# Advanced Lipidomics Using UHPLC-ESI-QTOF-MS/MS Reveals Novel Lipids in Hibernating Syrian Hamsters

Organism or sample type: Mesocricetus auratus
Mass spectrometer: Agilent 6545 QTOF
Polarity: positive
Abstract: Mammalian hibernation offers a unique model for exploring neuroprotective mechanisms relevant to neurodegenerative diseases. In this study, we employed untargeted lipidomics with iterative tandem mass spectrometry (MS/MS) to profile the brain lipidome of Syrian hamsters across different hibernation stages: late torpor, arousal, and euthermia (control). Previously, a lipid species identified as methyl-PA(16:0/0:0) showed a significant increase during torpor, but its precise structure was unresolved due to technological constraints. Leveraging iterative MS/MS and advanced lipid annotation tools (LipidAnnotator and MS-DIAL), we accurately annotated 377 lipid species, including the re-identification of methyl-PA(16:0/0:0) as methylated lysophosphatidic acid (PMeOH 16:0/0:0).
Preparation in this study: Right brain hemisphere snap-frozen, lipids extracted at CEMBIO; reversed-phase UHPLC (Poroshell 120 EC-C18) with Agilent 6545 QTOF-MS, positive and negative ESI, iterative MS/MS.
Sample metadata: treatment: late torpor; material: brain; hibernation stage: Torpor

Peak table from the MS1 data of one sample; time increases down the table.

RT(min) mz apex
9.30 900.678 1.1e3
9.30 457.322 8.9e2
9.31 778.609 1.7e3
9.31 864.035 9.8e2
9.33 1484.143 2.0e3
9.33 856.505 1.7e3
9.33 1568.158 9.0e2
9.33 938.512 8.4e2
9.35 770.061 5.4e3
9.35 726.542 2.7e3
9.35 872.556 1.5e3
9.35 720.553 8.1e2
9.36 766.560 4.8e3
9.36 1516.127 3.4e3
9.36 566.319 2.6e3
9.36 848.611 1.5e3
9.36 884.535 1.1e3
9.36 938.585 7.5e2
9.38 602.490 2.2e3
9.38 1149.349 1.2e3
9.38 930.537 9.0e2
9.40 1150.044 1.4e3
9.40 626.340 1.3e3
9.40 1616.147 1.1e3
9.41 1594.176 5.9e3
9.41 1594.102 9.9e2
9.41 886.548 8.2e2
9.43 822.649 5.6e3
9.43 1346.093 3.8e3
9.43 1189.836 8.4e2
9.43 1526.654 7.4e2
9.45 1573.119 1.6e3
9.45 1188.835 1.6e3
9.45 1203.356 9.8e2
9.46 801.551 1.7e3
9.46 1256.330 1.6e3
9.46 1211.852 8.3e2
9.46 518.322 7.6e2
9.46 1636.114 7.3e2
9.48 1542.646 5.8e3
